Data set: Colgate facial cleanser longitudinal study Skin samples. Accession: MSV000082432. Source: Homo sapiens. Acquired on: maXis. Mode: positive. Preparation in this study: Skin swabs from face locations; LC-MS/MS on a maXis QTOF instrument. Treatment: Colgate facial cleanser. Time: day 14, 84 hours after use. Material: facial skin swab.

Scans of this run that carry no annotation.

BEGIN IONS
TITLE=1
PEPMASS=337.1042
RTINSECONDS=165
337.1033 999
335.1575 82
139.1108 80
207.1311 71
90.0560 66
331.2085 66
132.0584 62
293.1933 62
171.1174 59
207.0515 52
END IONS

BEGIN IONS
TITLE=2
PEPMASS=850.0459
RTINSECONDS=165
808.0045 999
850.0439 312
563.9647 139
809.0154 136
675.9763 133
543.9714 67
500.9949 61
155.0034 59
339.9472 55
575.1974 55
END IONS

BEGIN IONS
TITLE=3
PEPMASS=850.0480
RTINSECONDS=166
808.0021 999
850.0427 325
675.9816 160
809.0094 152
543.9532 117
583.9715 82
357.9581 62
599.1308 57
655.9709 52
353.2116 51
END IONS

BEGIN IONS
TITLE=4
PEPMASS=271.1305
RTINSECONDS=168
271.1300 999
233.0658 451
211.2038 418
189.0415 359
207.0537 340
251.0825 300
197.0125 269
251.1167 216
253.0605 216
120.0835 198
END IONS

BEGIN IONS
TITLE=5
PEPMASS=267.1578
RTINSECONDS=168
249.1116 999
267.1545 825
250.1133 289
204.0793 145
159.0786 131
95.0480 111
203.0654 93
207.1686 90
231.1481 86
175.0722 75
END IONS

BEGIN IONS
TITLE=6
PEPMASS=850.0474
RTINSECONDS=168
807.9997 999
850.0480 462
675.9863 172
808.9987 138
227.9255 110
451.9606 106
523.9639 92
563.9710 84
319.9391 82
228.9134 69
END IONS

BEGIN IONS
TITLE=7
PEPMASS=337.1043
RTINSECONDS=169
337.1026 999
249.1132 55
190.1028 43
273.0712 37
293.1761 37
189.0050 36
317.1584 36
331.2188 36
293.0970 35
319.1905 33
END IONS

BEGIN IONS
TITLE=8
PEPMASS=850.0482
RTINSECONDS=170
808.0063 999
850.0530 344
809.0054 276
299.9270 88
451.9493 63
227.9328 61
543.9572 59
675.9692 57
315.9551 54
268.0053 52
END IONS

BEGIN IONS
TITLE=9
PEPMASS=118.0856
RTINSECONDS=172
118.0849 999
END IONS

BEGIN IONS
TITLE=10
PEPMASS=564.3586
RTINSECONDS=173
564.3509 999
547.3286 770
177.1104 610
548.3315 200
561.3116 199
236.1165 156
317.1773 114
331.2174 108
133.0844 107
193.0265 104
END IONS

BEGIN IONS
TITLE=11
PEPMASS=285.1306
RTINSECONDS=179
285.1336 999
207.2195 97
156.0724 84
251.1382 84
103.0741 83
181.1280 80
229.0710 73
283.2378 73
243.2332 71
244.2326 70
END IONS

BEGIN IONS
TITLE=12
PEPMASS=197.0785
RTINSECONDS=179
197.0797 999
120.0922 44
END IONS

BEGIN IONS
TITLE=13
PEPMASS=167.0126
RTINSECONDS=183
162.0072 999
143.9950 417
84.9584 360
144.9968 245
124.9603 236
125.9917 216
109.0678 195
149.0965 177
END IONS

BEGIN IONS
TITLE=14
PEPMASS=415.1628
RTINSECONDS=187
263.0808 999
415.1610 749
245.0735 281
227.0586 231
211.0977 184
362.2072 175
353.2404 149
165.1256 145
205.1198 145
298.0860 136
END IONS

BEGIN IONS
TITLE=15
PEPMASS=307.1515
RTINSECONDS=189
307.1483 999
285.0711 110
245.0662 74
207.0492 64
123.1152 60
121.1067 58
152.0661 58
129.1035 51
273.0919 50
289.1328 43
END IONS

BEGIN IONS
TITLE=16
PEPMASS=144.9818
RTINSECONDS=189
144.9806 999
121.9651 762
103.9549 184
131.9602 143
125.9840 94
98.9860 77
84.0468 71
105.0010 60
END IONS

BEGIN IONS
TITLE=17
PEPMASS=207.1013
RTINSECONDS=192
207.0998 999
119.0033 244
149.1250 219
162.0076 219
143.9931 177
111.0772 158
163.1131 131
185.0451 125
END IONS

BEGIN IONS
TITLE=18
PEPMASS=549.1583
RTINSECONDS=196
549.1594 999
337.1040 174
185.0783 66
181.0457 53
321.9285 46
115.9569 41
176.0438 41
208.0684 38
338.0993 37
246.9167 36
END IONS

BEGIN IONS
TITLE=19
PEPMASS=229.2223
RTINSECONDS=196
211.0977 999
184.1687 906
149.0615 525
193.1298 222
146.9644 170
212.1087 170
175.1095 153
210.1119 145
103.0769 77
END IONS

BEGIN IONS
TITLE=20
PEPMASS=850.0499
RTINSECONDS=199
808.0057 999
850.0429 495
809.0091 262
675.9758 242
451.9579 121
676.9715 120
225.9295 91
563.9929 84
351.2116 80
299.9304 79
END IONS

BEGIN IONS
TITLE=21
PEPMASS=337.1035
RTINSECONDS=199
337.1054 999
331.2068 152
222.0762 81
135.1154 71
283.1252 65
321.1632 62
299.0502 61
254.0185 56
283.0836 56
322.1889 55
END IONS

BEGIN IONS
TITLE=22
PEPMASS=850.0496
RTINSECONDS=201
808.0096 999
850.0515 353
675.9865 209
449.1516 103
329.9806 100
809.0294 80
563.9709 78
543.9733 73
808.9714 70
335.2218 59
END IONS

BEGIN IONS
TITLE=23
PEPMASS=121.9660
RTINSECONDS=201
121.9677 999
99.9460 106
END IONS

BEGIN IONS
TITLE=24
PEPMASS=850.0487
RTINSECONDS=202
808.0117 999
850.0475 456
809.0058 364
675.9836 136
236.9618 97
389.1951 81
655.9483 73
187.0990 69
254.9734 67
563.9838 65
END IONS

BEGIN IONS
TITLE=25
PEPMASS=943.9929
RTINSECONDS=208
943.9970 999
483.2181 121
191.0675 119
148.0844 117
267.1522 114
629.0168 114
237.0085 106
365.2248 105
491.6535 105
657.9663 101
END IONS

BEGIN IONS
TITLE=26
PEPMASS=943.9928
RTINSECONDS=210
117.0704 999
166.0339 944
677.9662 790
359.1393 768
247.1253 757
525.1789 757
165.0577 702
415.0482 670
313.1001 659
265.1159 648
END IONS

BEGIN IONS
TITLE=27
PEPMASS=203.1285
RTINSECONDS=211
139.1100 999
149.0984 374
95.0897 330
144.9723 325
93.0765 113
188.0292 113
END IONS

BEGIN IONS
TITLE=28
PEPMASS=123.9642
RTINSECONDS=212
123.9647 999
124.0323 328
124.0906 157
END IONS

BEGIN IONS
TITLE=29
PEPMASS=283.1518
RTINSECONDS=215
283.1506 999
243.2281 735
203.1438 417
181.1573 274
167.1419 271
225.2259 254
267.0880 244
265.2488 240
223.1339 234
98.1024 200
END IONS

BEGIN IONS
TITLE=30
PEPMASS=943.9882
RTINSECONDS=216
943.9885 999
527.1716 125
128.9805 116
562.1595 116
815.2349 111
373.1714 106
242.9098 100
663.2381 100
707.3406 99
223.0301 97
END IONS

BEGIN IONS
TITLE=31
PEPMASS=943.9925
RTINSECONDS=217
943.9868 999
405.2543 113
184.0911 112
439.0063 110
341.2119 107
428.1821 104
167.0750 100
235.0427 100
105.0698 97
227.1083 97
END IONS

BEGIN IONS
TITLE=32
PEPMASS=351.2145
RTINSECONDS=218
351.2104 999
349.1972 481
303.1897 206
153.0971 184
259.1745 150
327.1733 116
165.0850 98
230.1296 98
245.0654 98
249.1154 96
END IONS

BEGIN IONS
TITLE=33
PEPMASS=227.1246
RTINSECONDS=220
227.1247 999
192.1798 128
199.0691 103
186.9587 92
209.1888 90
198.9544 87
191.1796 62
127.1095 56
END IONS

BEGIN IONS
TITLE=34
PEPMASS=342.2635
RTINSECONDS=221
342.2616 999
301.0942 182
145.0475 178
200.1011 177
199.0283 160
163.0739 130
253.0574 119
315.1566 111
164.0836 109
109.0610 104
END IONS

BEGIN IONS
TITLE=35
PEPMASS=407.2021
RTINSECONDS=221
251.1210 999
306.1836 414
293.1362 398
359.2496 398
339.2247 392
405.1743 337
193.0606 293
349.0904 293
341.1729 287
405.2093 248
END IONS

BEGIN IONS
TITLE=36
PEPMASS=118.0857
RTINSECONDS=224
118.0855 999
117.9602 195
117.0915 169
END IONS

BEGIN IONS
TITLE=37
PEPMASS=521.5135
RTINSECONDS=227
519.2762 999
177.1115 321
117.0937 224
133.0866 221
95.0112 197
508.0222 197
498.5023 190
184.1357 185
221.1284 185
193.1551 165
END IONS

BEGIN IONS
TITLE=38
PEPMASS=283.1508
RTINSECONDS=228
283.1507 999
247.2373 418
265.2541 225
167.1485 193
249.1447 193
264.1174 179
98.1044 158
240.1966 156
112.1213 149
151.1171 137
END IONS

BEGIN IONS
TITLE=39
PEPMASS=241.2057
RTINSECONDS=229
127.1172 999
151.1009 976
223.2039 904
207.1357 845
115.0789 821
223.1708 785
123.1284 761
140.1392 761
185.1491 618
183.1750 607
END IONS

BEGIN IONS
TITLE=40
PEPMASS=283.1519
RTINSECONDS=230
283.1490 999
118.0895 318
177.0878 287
167.1398 283
236.9805 280
253.1185 268
281.1880 253
248.0228 210
229.1231 207
205.1285 191
END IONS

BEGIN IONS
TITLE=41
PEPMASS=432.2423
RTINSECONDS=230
432.2453 999
287.1512 260
311.2149 241
240.1056 238
251.0911 238
167.0699 225
235.0931 225
336.1216 215
151.1084 196
345.2441 193
END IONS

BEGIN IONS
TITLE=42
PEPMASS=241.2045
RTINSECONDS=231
97.0627 999
223.2041 967
123.1153 809
128.1097 674
167.1062 674
212.9878 650
238.0690 531
115.0761 492
165.0913 404
207.0992 381
END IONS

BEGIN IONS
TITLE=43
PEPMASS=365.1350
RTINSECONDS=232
365.1330 999
289.1670 766
331.2347 634
195.0884 518
119.0836 437
247.0763 437
319.1784 423
267.1839 416
207.0586 408
363.2070 408
END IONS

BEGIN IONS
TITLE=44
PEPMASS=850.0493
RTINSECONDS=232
808.0031 999
850.0512 540
809.0053 242
299.9303 93
245.9462 79
303.9893 69
408.2052 67
675.9778 64
231.1366 59
411.9276 59
END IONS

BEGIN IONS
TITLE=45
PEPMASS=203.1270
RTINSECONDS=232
203.1244 999
157.0847 220
97.1048 111
157.1205 111
153.0936 106
189.1039 96
156.9772 80
108.0863 74
185.1121 72
125.0950 61
END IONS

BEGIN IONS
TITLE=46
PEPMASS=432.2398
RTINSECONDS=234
432.2433 999
240.1073 356
416.2325 224
235.0936 208
310.2427 183
304.1167 180
293.2277 170
305.1390 170
335.0197 170
379.2512 168
END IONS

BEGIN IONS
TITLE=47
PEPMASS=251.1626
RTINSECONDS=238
245.9670 999
229.9977 937
163.0683 811
195.1035 718
182.1557 697
233.2261 697
151.1066 676
113.0581 645
193.0815 562
209.1121 541
END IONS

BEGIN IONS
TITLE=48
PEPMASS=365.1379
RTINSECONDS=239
365.1397 999
363.1689 308
363.2095 229
166.0216 209
349.2952 192
211.1247 180
302.1448 180
197.1425 177
95.0864 165
363.2499 162
END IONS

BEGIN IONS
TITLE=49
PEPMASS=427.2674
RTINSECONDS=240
427.2661 999
253.1410 227
105.0686 214
235.1331 194
425.2408 194
252.0713 188
409.2141 173
376.1064 165
368.2038 163
208.1366 150
END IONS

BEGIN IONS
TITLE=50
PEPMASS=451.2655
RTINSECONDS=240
451.2673 999
335.1844 745
449.2505 492
107.0874 480
125.0949 420
279.1546 276
431.2877 272
122.0259 246
367.1097 242
271.0858 220
END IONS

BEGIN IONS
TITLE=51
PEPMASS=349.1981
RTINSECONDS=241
349.1963 999
347.1941 167
93.0744 145
159.1190 123
309.1581 120
190.1056 115
227.1357 106
314.0302 106
219.0906 103
181.0408 93
END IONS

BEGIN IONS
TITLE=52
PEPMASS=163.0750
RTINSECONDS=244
163.0781 999
105.0320 518
141.0092 53
END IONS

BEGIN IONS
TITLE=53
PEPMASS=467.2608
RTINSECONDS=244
467.2648 999
465.2829 329
341.0984 306
125.0958 267
465.2422 232
154.0528 197
465.2157 194
272.0122 185
275.1237 179
291.1592 179
END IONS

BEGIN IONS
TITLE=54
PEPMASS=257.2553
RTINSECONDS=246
257.2572 999
212.1994 309
213.1983 66
239.1278 46
163.0748 41
126.1003 34
121.0990 25
86.0971 24
109.1003 22
97.0984 18
END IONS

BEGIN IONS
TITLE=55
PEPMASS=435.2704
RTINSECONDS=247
435.2681 999
402.2384 189
319.2082 151
245.1473 147
279.1533 147
433.2261 142
433.2529 133
385.1292 109
234.1136 104
339.1989 104
END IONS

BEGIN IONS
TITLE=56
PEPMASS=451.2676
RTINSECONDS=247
451.2688 999
335.1800 386
163.1102 239
175.1137 112
262.1121 111
325.0430 97
251.0932 94
311.1930 91
415.2439 91
299.1902 89
END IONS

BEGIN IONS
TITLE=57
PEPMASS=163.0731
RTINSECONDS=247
163.0728 999
105.0354 234
END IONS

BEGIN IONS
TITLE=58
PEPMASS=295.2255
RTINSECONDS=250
295.2212 999
277.2150 979
179.1474 394
99.0849 365
133.0995 365
259.2021 336
171.1120 292
161.1308 263
249.2287 260
255.2243 213
END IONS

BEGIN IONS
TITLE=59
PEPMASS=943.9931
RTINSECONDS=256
943.9935 999
225.0751 186
146.0765 174
141.0897 171
483.3185 171
221.1571 169
181.0850 164
477.2483 157
162.0680 152
183.0616 149
END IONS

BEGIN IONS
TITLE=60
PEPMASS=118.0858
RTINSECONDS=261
118.0848 999
95.0162 126
END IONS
